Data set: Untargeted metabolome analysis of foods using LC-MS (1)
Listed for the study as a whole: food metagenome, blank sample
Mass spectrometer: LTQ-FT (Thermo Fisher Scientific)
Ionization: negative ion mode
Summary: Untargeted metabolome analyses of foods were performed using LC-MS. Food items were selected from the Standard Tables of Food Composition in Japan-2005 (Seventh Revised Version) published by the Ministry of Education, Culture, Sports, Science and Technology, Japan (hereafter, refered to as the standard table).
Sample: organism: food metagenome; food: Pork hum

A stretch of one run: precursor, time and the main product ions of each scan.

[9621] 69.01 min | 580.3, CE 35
520.4 100

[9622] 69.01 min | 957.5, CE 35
454.8 15
465.3 11
515.4 24
551.5 12
586.6 10
594.4 7
605.6 17
641.5 18
749.5 33
777.8 17
793.6 13
795.4 46
797.6 29
823.6 19
827.7 62
831.6 24
865.5 11
876.7 8
895.6 100
913.6 8
921.4 27
939.5 14

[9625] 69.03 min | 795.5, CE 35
409.4 8
437.4 25
457.4 28
458.4 11
480.6 6
525.5 18
526.5 8
615.6 100
616.5 31
633.4 11
751.6 4
778.0 5

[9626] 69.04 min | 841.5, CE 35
315.1 15
341.5 6
422.7 30
425.2 38
468.5 8
481.3 30
511.3 40
573.4 17
645.2 11
709.6 16
738.5 28
747.1 22
761.4 18
780.5 89
781.4 100
795.3 50
797.5 20
802.9 20
824.6 62
825.8 77

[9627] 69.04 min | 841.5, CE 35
449.4 18
711.4 8
719.3 4
762.6 80
771.7 5
779.4 4
781.6 26
782.3 4
792.6 100
796.7 13
798.4 5
805.8 12
808.1 5
822.2 5
824.9 8

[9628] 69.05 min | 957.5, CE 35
353.2 21
483.3 25
498.5 36
525.5 27
541.4 37
587.6 65
597.3 24
627.4 35
712.4 15
731.7 22
736.7 19
749.8 15
777.8 27
827.9 18
842.6 23
885.1 13
895.0 100
895.7 70
898.3 48
911.5 56
927.6 37
939.1 50

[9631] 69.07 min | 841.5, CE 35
283.3 23
376.8 28
423.0 12
471.3 8
589.1 14
615.9 9
622.4 11
701.5 32
737.5 8
761.5 8
772.5 13
778.2 21
780.6 100
781.3 57
782.1 50
790.3 7
795.2 13
797.6 10
807.5 23

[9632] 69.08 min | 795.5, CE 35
338.4 4
411.5 6
426.6 4
437.5 8
438.7 14
456.4 4
457.3 15
458.5 33
526.4 27
527.5 11
529.2 8
572.5 6
615.5 26
616.6 100
617.4 24
633.6 9
634.5 9
635.5 5
685.8 4

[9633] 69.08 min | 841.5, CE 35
285.5 6
415.0 11
454.1 6
465.0 20
498.0 15
532.0 7
553.4 5
570.6 6
720.8 11
744.1 10
750.3 6
762.6 13
783.3 10
791.7 7
792.6 100
806.1 5
823.4 8
824.8 7

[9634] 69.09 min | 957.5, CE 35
345.3 8
461.5 8
541.7 12
555.6 18
587.5 31
731.4 6
777.5 7
795.9 6
797.4 18
811.0 9
811.8 7
827.4 17
867.6 7
895.4 100
896.0 10
898.4 27
911.2 6
913.6 28
921.5 11
927.7 21
939.2 20
942.1 9

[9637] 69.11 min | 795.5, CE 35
409.5 5
410.4 5
425.7 5
437.5 13
438.3 17
439.4 4
457.5 17
458.4 34
459.4 7
465.3 10
466.4 7
468.4 8
525.4 8
526.5 28
554.5 7
615.4 27
616.5 100
617.5 24
633.6 7
634.5 16
752.5 6
778.8 4

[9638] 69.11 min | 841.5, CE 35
306.2 32
347.1 6
406.5 18
454.3 8
469.0 14
627.0 5
725.4 13
761.7 6
762.5 9
777.9 12
781.7 57
783.4 12
792.6 100
797.5 14
807.7 40
810.2 14
811.1 14
824.3 60

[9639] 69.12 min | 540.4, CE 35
480.5 100

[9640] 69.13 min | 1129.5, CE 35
713.3 15
795.5 100
850.5 29
967.0 12
1009.5 20
1048.7 87
1085.6 47
1093.4 6
1109.8 10
1111.6 16
1113.7 11

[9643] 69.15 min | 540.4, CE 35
480.4 100

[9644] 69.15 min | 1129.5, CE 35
480.2 14
542.5 5
773.4 9
825.9 12
880.4 18
966.6 29
967.9 13
1070.5 35
1085.1 22
1101.5 15
1103.7 20
1112.0 100

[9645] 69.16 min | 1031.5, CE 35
620.4 30
735.3 13
790.8 67
815.8 61
853.3 15
911.8 12
913.1 19
935.7 11
949.2 52
970.7 17
971.8 37
985.6 12
994.6 50
995.6 23
999.2 34
1011.9 17
1013.6 100
1018.5 10

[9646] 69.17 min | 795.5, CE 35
329.4 12
337.3 7
437.5 10
438.5 29
457.4 41
458.4 32
459.5 12
465.3 9
466.4 12
483.4 7
499.2 7
525.5 14
526.5 19
527.5 14
615.4 11
616.5 100
617.5 17
634.5 15
635.5 7
734.5 7
761.3 8
779.3 12

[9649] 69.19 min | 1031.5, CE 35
445.0 11
480.5 13
589.0 7
645.4 16
790.9 100
847.2 17
878.2 10
897.6 10
911.6 10
929.6 18
933.4 43
941.7 52
985.7 48
991.8 73
995.2 7

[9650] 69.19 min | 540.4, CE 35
480.4 100

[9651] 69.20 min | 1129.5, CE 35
903.8 26
949.9 49
1025.3 100
1053.4 77
1081.6 49
1085.4 79
1091.5 79

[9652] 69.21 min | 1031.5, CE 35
422.1 18
600.8 11
736.6 24
789.2 39
792.6 32
795.8 100
852.6 15
891.8 14
973.6 16
989.6 59
994.5 44
1001.4 11
1014.8 17

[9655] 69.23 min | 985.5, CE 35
501.5 14
569.4 54
599.4 9
641.3 8
648.8 13
659.6 21
777.6 21
795.7 10
805.6 12
821.7 11
837.5 10
839.5 22
858.1 8
901.5 10
905.6 16
911.6 17
923.7 28
925.3 9
946.8 11
953.6 46
966.8 17
967.7 100

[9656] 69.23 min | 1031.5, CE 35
327.3 34
582.1 24
597.6 12
734.2 23
735.6 39
769.6 16
790.7 39
911.4 47
936.4 9
943.7 23
965.6 100
969.7 38
973.6 18
995.3 11
1013.9 36

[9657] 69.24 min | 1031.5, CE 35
726.5 91
791.6 18
793.4 78
795.5 45
808.7 34
813.3 61
822.5 18
863.3 32
916.6 40
973.5 100
986.4 31
988.9 78
996.4 34
1001.5 30
1013.7 31
1014.4 45

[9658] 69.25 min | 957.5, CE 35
456.6 6
465.4 10
499.8 13
526.8 11
541.7 19
542.3 21
569.1 5
587.0 7
588.7 5
596.8 11
613.5 15
796.0 8
807.8 25
808.4 5
834.5 32
878.8 7
896.6 74
899.5 100
915.5 8
936.0 14
939.5 22
940.3 27

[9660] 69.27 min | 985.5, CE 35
403.3 12
439.4 8
465.4 14
481.5 19
501.4 8
541.7 9
569.6 19
579.9 12
641.6 17
659.6 76
706.3 15
710.0 9
739.4 51
777.4 44
870.7 21
887.7 26
905.4 20
911.8 63
923.4 10
953.7 25
966.6 29
967.6 100

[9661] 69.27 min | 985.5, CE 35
422.2 52
431.2 20
482.1 23
569.6 31
599.3 19
609.7 35
660.4 43
674.5 19
708.3 31
760.7 25
795.4 24
835.0 23
912.6 27
923.4 33
924.4 58
925.3 34
926.5 46
935.2 21
954.4 21
956.7 35
967.3 100
968.7 68

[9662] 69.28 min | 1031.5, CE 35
358.1 18
762.0 30
795.4 48
882.4 32
923.6 40
953.1 27
972.4 16
973.2 14
973.8 61
989.2 100
994.7 79
996.3 60
1013.7 14
1017.5 28

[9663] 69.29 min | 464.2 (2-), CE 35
223.0 14
241.1 56
255.2 95
293.3 20
295.4 15
297.1 16
375.2 100
391.3 47
424.0 36
426.1 14
428.1 24
553.5 50
554.4 15
575.4 31
673.4 43
687.5 52
688.7 18
736.4 100
737.5 28
753.5 84
754.6 28
777.6 30

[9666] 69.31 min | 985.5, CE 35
353.4 31
449.0 25
469.2 56
501.3 30
569.6 53
599.4 23
641.4 48
659.7 57
712.8 44
721.6 46
749.2 36
837.3 26
905.6 24
922.7 43
923.7 25
925.7 33
931.0 26
941.5 84
943.9 40
949.5 56
953.7 100
967.4 82

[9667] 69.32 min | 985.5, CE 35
394.1 23
422.1 40
425.3 20
485.1 21
525.6 21
569.4 58
570.4 31
599.2 31
659.6 100
677.5 38
694.3 26
703.4 44
778.7 21
796.7 25
821.3 20
840.7 26
905.9 23
923.3 74
924.7 80
941.6 22
954.8 39
967.5 51

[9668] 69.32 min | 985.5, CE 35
361.4 21
481.1 39
570.3 40
602.6 15
633.8 19
673.9 23
675.4 27
778.6 56
849.6 21
889.5 20
897.3 22
907.6 100
911.4 23
941.3 26
943.4 15
949.3 23
953.8 29
964.6 29
967.5 33
968.3 15
969.2 48
970.6 28

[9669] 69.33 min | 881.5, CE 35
327.3 8
463.1 4
820.6 14
837.5 100

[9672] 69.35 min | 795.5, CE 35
329.4 23
359.5 7
391.3 8
409.4 14
425.5 6
437.5 25
457.4 48
465.3 31
479.5 6
497.5 14
525.5 29
553.2 6
571.6 7
615.5 100
633.6 15
641.1 6
713.6 7
733.6 11
735.6 7
748.4 8
750.7 6
751.7 13

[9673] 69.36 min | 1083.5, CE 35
339.2 6
583.4 6
593.7 14
651.1 10
651.9 13
723.6 11
733.7 5
895.8 9
921.8 8
941.7 29
953.4 7
957.9 20
969.7 100
983.7 62
993.5 7
1037.1 14
1039.8 22
1065.3 55

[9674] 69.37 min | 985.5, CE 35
309.4 21
421.3 53
482.3 36
501.2 25
502.4 25
548.9 38
550.6 20
644.0 42
659.7 32
744.8 36
771.2 49
877.2 100
878.4 30
888.2 28
927.0 50
928.2 37
939.7 23
954.7 57
955.5 46
956.3 38
966.2 28
967.4 77

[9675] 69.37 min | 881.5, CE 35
327.3 9
820.6 12
821.9 4
837.6 100

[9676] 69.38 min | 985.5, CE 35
466.2 50
501.5 44
623.6 38
643.4 24
655.4 52
660.5 93
661.2 9
816.5 50
818.1 66
889.8 24
903.0 24
907.5 100
911.4 49
913.3 53
927.5 99
937.7 19
946.5 44
951.3 48

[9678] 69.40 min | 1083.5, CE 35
457.6 13
497.2 18
498.5 15
511.1 19
651.6 90
733.6 39
741.5 42
775.2 13
885.5 26
897.4 38
941.4 22
943.5 21
953.4 21
957.5 14
969.5 100
970.1 35
983.7 45
1009.3 13
1039.5 64
1041.5 12
1047.4 13
1065.4 41

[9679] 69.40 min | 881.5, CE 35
327.3 6
820.6 12
837.6 100

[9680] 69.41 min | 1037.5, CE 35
437.5 5
457.4 14
499.4 5
551.5 10
571.4 9
579.2 6
583.5 20
651.5 15
679.6 7
697.4 10
703.3 15
723.4 8
741.5 35
849.5 9
891.6 16
911.6 13
937.5 100
939.5 12
977.9 5
979.3 4
995.5 5
1019.4 94

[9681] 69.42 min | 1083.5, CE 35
429.3 16
651.2 8
652.4 40
723.4 34
741.5 47
793.4 42
896.4 50
921.6 14
922.7 100
955.5 15
967.3 31
970.5 57
982.7 34
984.7 71
994.8 76
1024.3 22

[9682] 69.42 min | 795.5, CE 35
329.2 9
391.4 5
409.3 13
425.3 8
437.4 16
457.3 34
465.4 19
525.5 16
527.6 5
553.3 5
615.5 100
633.4 6
730.9 13
733.4 4
749.2 5
759.3 5
776.8 15

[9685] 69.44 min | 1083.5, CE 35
429.5 30
499.3 27
535.5 12
624.1 11
651.7 54
724.5 13
729.0 10
876.3 18
913.2 27
921.7 9
937.4 38
939.4 20
969.4 12
970.1 14
976.5 12
983.9 50
993.6 19
1038.8 9
1039.8 32
1041.5 10
1047.5 10
1065.6 100

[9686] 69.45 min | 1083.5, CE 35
407.1 65
477.1 24
497.1 46
498.3 61
499.4 54
563.4 33
651.6 52
652.4 65
741.6 28
814.5 52
838.5 45
855.6 23
937.3 44
969.5 47
970.3 79
983.8 85
1024.5 39
1034.6 26
1040.5 39
1064.3 75
1065.8 100
1066.6 51

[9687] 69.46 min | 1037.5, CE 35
409.4 6
457.5 11
535.5 4
583.4 13
651.5 22
679.6 5
697.3 10
703.3 8
741.5 37
849.6 15
873.6 7
891.6 23
911.5 28
937.6 88
958.0 5
995.7 14
1019.5 100

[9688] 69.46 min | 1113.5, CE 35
589.5 14
599.5 24
606.6 17
949.1 9
957.7 13
967.6 98
1033.7 59
1037.4 43
1039.3 100
1075.2 34
1096.5 9

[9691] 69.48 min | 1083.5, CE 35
385.1 29
437.4 12
483.1 12
497.3 10
623.1 36
624.8 32
651.4 18
724.2 11
733.8 36
751.9 8
827.7 12
908.6 12
922.5 12
958.3 18
969.4 47
970.5 100
983.3 17
991.7 14
1040.0 16
1040.7 27
1046.7 18
1065.7 32

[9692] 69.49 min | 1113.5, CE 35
811.7 5
895.6 5
925.6 12
966.9 8
967.6 12
999.4 6
1012.5 5
1015.3 30
1016.2 9
1025.4 9
1037.5 100
1039.7 6
1077.7 45

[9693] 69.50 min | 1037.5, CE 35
457.4 16
571.5 14
583.5 17
651.6 16
697.4 10
703.3 9
723.5 17
741.5 45
849.4 14
873.3 5
891.6 29
911.5 20
937.6 93
995.5 12
1001.2 7
1019.5 100

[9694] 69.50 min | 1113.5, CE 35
431.8 15
464.4 11
805.4 13
909.0 5
920.2 8
924.5 36
934.4 5
976.5 12
1022.7 32
1038.6 100
1040.7 36
1078.7 46

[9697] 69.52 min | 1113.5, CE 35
657.5 13
930.5 23
951.7 15
1009.5 9
1037.6 84
1039.6 100
1052.7 32

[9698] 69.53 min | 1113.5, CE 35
856.2 5
968.4 4
1029.5 10
1038.5 100
1040.6 16
1072.4 4
1076.3 34
1078.5 16
1099.9 13

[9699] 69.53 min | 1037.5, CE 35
457.6 12
458.5 8
571.3 20
583.5 24
584.5 8
651.5 19
652.5 14
697.3 9
703.3 16
704.4 10
723.3 17
741.5 36
742.4 10
849.5 25
891.5 16
892.6 11
911.6 11
912.7 9
937.6 100
938.6 54
1019.4 93
1020.6 54

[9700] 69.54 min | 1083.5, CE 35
478.4 7
677.3 16
707.6 9
734.9 10
761.7 11
823.8 40
855.5 23
905.7 100
922.9 30
923.6 93
942.5 14
955.6 38
960.6 19
970.7 47
983.6 5
1023.4 40
1025.6 7
1043.6 6
1066.3 8
1067.8 26

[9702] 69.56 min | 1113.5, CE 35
660.4 9
765.4 39
831.1 33
874.6 8
932.3 11
1010.2 11
1012.4 10
1038.7 100
1040.8 51
1055.4 8

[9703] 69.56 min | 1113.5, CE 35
531.1 74
601.3 39
794.7 100
798.8 43
992.4 83
1039.6 65
1041.6 50
1047.5 53
1077.6 50

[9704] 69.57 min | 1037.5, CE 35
457.5 25
458.4 9
583.5 15
584.5 22
651.7 19
652.5 17
703.4 25
704.5 10
723.2 10
741.5 36
742.6 43
849.5 35
873.6 9
874.6 12
891.7 24
892.6 33
912.5 12
937.6 90
938.5 100
996.7 13
1019.5 77
1020.5 91

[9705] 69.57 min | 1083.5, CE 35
451.1 100
499.0 44
605.6 25
727.2 31
863.7 44
905.7 40
916.5 30
921.0 42
923.8 64
970.4 30
971.8 41
986.0 64
1025.7 26
1048.7 30
1049.3 46
1067.4 31

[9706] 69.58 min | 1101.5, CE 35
880.5 22
893.6 5
940.6 9
960.1 16
972.5 21
973.7 6
983.8 5
1003.5 6
1014.4 18
1041.7 16
1043.3 23
1060.9 6
1067.5 100

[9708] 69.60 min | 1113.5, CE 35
641.4 11
1004.5 27
1025.5 96
1032.9 24
1037.5 39
1039.7 85
1041.7 100
1045.7 17
1074.7 26
1085.6 65

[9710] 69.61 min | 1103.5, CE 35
771.5 21
773.2 24
815.1 11
922.1 25
941.7 64
944.8 100
947.6 66
1001.2 12
1003.9 45
1014.7 29
1028.8 50
1034.5 17
1039.2 14
1041.5 62
1043.5 36
1058.5 34
1061.9 31
1067.7 86
1084.2 36
1085.4 54
